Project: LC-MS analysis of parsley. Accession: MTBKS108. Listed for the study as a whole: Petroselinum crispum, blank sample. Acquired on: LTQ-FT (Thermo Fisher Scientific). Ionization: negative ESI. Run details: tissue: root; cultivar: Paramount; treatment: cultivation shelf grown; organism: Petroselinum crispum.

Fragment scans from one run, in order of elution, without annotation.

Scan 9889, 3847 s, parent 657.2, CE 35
(446.2, 12)
(477.4, 6)
(503.2, 100)
(521.2, 36)
(529.5, 4)
(533.3, 5)
(639.0, 14)

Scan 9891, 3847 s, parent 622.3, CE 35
(186.0, 6)
(268.2, 7)
(312.2, 14)
(330.2, 5)
(346.1, 7)
(364.2, 100)
(604.4, 6)

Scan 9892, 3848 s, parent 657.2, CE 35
(306.2, 92)
(311.5, 16)
(318.1, 13)
(322.4, 20)
(400.2, 22)
(402.3, 56)
(503.5, 40)
(504.2, 100)
(512.6, 15)
(522.0, 20)
(613.6, 24)
(614.4, 42)
(625.3, 13)
(626.1, 38)
(635.8, 34)
(638.2, 14)
(639.2, 12)
(640.2, 37)

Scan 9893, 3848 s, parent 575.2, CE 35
(340.1, 7)
(363.3, 8)
(401.3, 58)
(413.2, 38)
(455.1, 8)
(457.3, 18)
(461.6, 6)
(474.8, 7)
(481.4, 8)
(487.3, 12)
(488.2, 8)
(497.1, 16)
(513.4, 33)
(518.3, 8)
(528.2, 11)
(529.2, 6)
(531.4, 25)
(557.3, 100)

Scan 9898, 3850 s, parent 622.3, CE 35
(312.2, 11)
(330.3, 7)
(346.2, 7)
(364.2, 100)
(604.3, 5)

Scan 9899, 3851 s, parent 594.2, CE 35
(254.1, 14)
(272.2, 52)
(321.3, 100)
(518.4, 4)
(550.5, 16)
(562.3, 4)
(576.1, 21)

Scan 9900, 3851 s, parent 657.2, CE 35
(306.2, 100)
(400.3, 10)
(402.1, 16)
(478.4, 8)
(498.3, 8)
(503.6, 7)
(504.3, 45)
(520.3, 13)
(521.8, 17)
(543.6, 6)
(582.2, 10)
(595.4, 10)
(612.1, 15)
(614.7, 10)
(622.3, 8)
(626.3, 14)
(640.1, 19)
(640.9, 10)

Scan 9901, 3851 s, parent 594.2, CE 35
(210.1, 4)
(254.1, 9)
(272.1, 58)
(273.0, 14)
(321.2, 100)
(322.2, 53)
(550.4, 10)
(551.4, 9)
(563.3, 4)
(576.4, 12)
(577.3, 19)

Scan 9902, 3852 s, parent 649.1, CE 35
(306.0, 4)
(448.3, 5)
(518.7, 5)
(549.3, 5)
(550.3, 5)
(562.0, 5)
(601.6, 8)
(604.3, 9)
(605.3, 100)

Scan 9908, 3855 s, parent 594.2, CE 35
(254.1, 13)
(272.2, 54)
(321.2, 100)
(550.2, 11)
(576.2, 13)

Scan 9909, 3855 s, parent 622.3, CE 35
(312.2, 7)
(330.2, 6)
(346.2, 6)
(364.2, 100)
(604.4, 4)

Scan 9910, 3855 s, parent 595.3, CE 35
(254.2, 22)
(255.1, 4)
(272.2, 59)
(273.2, 15)
(321.2, 100)
(322.3, 63)
(551.4, 6)
(576.2, 16)
(577.1, 16)

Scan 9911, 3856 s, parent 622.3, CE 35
(186.0, 6)
(312.2, 8)
(330.3, 7)
(346.2, 5)
(364.2, 100)
(365.1, 34)
(604.5, 6)
(605.4, 6)

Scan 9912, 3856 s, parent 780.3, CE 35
(288.1, 17)
(306.0, 15)
(323.1, 10)
(375.2, 47)
(376.2, 10)
(452.2, 24)
(470.3, 14)
(486.2, 36)
(487.2, 13)
(504.2, 74)
(505.3, 25)
(651.3, 22)
(652.4, 12)
(728.2, 12)
(729.3, 15)
(746.5, 16)
(762.3, 91)
(763.3, 100)

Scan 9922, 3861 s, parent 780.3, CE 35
(254.2, 8)
(288.2, 14)
(306.3, 7)
(323.2, 8)
(341.3, 6)
(375.3, 30)
(442.3, 6)
(452.2, 12)
(460.3, 5)
(468.3, 6)
(470.2, 5)
(486.3, 28)
(504.3, 54)
(651.3, 20)
(718.4, 5)
(728.3, 15)
(746.5, 11)
(762.4, 100)

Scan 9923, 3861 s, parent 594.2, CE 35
(254.2, 12)
(272.2, 50)
(289.3, 5)
(321.2, 100)
(465.3, 5)
(576.2, 18)

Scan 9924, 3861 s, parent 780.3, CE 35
(288.2, 16)
(323.1, 8)
(375.2, 34)
(376.2, 7)
(452.3, 16)
(470.3, 7)
(486.2, 33)
(487.2, 9)
(504.2, 65)
(505.2, 16)
(651.4, 18)
(652.5, 7)
(728.4, 14)
(729.3, 8)
(746.4, 14)
(747.4, 7)
(762.3, 100)
(763.3, 56)

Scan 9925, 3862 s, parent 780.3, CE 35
(288.1, 13)
(375.1, 23)
(376.2, 12)
(377.2, 16)
(452.3, 16)
(486.2, 20)
(487.3, 14)
(488.2, 11)
(504.2, 30)
(505.3, 33)
(506.3, 21)
(652.4, 15)
(653.4, 14)
(729.5, 11)
(747.5, 10)
(748.5, 11)
(763.3, 77)
(764.4, 100)

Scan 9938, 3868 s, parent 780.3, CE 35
(254.1, 7)
(288.1, 11)
(306.2, 7)
(323.2, 9)
(375.2, 28)
(383.3, 4)
(408.4, 6)
(452.2, 10)
(470.3, 8)
(486.3, 28)
(504.3, 63)
(651.4, 19)
(728.4, 14)
(746.4, 15)
(762.4, 100)

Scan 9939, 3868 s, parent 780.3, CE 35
(254.1, 11)
(288.2, 15)
(375.2, 51)
(376.2, 12)
(452.2, 19)
(470.2, 11)
(486.3, 44)
(487.3, 14)
(504.2, 79)
(505.3, 23)
(651.5, 17)
(652.5, 12)
(728.3, 18)
(729.4, 11)
(746.4, 11)
(747.3, 12)
(762.3, 91)
(763.4, 100)

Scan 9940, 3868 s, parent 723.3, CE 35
(240.1, 11)
(274.1, 9)
(275.3, 16)
(325.3, 18)
(351.3, 20)
(359.3, 15)
(369.3, 17)
(385.2, 36)
(403.3, 100)
(413.2, 8)
(429.3, 34)
(447.2, 92)
(473.0, 8)
(627.4, 11)
(635.5, 7)
(679.3, 45)
(689.4, 14)
(705.2, 31)

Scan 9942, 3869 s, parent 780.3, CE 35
(254.0, 15)
(375.3, 23)
(376.2, 11)
(452.2, 18)
(486.2, 19)
(487.2, 17)
(488.3, 22)
(504.2, 43)
(505.4, 40)
(506.2, 30)
(652.4, 19)
(653.5, 12)
(728.2, 11)
(729.4, 14)
(747.3, 13)
(748.6, 11)
(763.4, 95)
(764.3, 100)

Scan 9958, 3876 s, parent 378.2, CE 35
(180.2, 5)
(236.1, 13)
(237.2, 25)
(248.1, 7)
(259.2, 4)
(282.2, 89)
(288.3, 35)
(291.2, 82)
(300.2, 41)
(316.2, 11)
(332.2, 12)
(334.2, 100)
(344.3, 8)
(360.3, 5)

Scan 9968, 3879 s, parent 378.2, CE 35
(180.0, 7)
(236.1, 14)
(237.2, 33)
(248.4, 6)
(259.3, 9)
(282.1, 100)
(288.4, 20)
(291.2, 94)
(300.2, 39)
(316.2, 8)
(332.2, 16)
(334.3, 83)
(344.2, 23)
(359.2, 8)

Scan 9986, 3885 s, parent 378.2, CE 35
(236.3, 8)
(237.2, 50)
(258.3, 4)
(282.1, 84)
(288.2, 15)
(291.2, 100)
(300.3, 48)
(332.3, 10)
(334.2, 60)
(344.2, 12)
(360.3, 6)

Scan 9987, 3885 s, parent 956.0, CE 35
(453.5, 21)
(455.6, 12)
(523.4, 100)
(524.6, 18)
(595.3, 28)
(596.4, 4)
(613.5, 24)
(731.5, 30)
(732.4, 5)
(793.5, 13)
(893.6, 8)
(937.5, 28)
(938.6, 7)

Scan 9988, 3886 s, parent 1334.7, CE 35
(950.4, 100)
(1018.6, 48)

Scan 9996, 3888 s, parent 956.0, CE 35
(453.4, 19)
(455.5, 12)
(523.4, 100)
(524.4, 12)
(551.5, 7)
(569.5, 5)
(595.4, 28)
(613.5, 16)
(731.5, 26)
(732.6, 6)
(793.5, 9)
(893.5, 8)
(937.4, 24)
(938.7, 4)

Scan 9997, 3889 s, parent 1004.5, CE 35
(662.4, 11)
(699.3, 49)
(715.7, 13)
(722.4, 51)
(723.3, 42)
(723.9, 11)
(731.4, 15)
(740.8, 11)
(766.7, 10)
(768.9, 33)
(842.5, 33)
(875.0, 17)
(905.6, 25)
(942.1, 14)
(956.7, 16)
(969.5, 18)
(981.2, 100)
(986.4, 22)

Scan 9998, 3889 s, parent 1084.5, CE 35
(921.7, 28)
(980.7, 100)
(1022.2, 24)
(1040.0, 16)
(1066.3, 76)
(1067.5, 32)
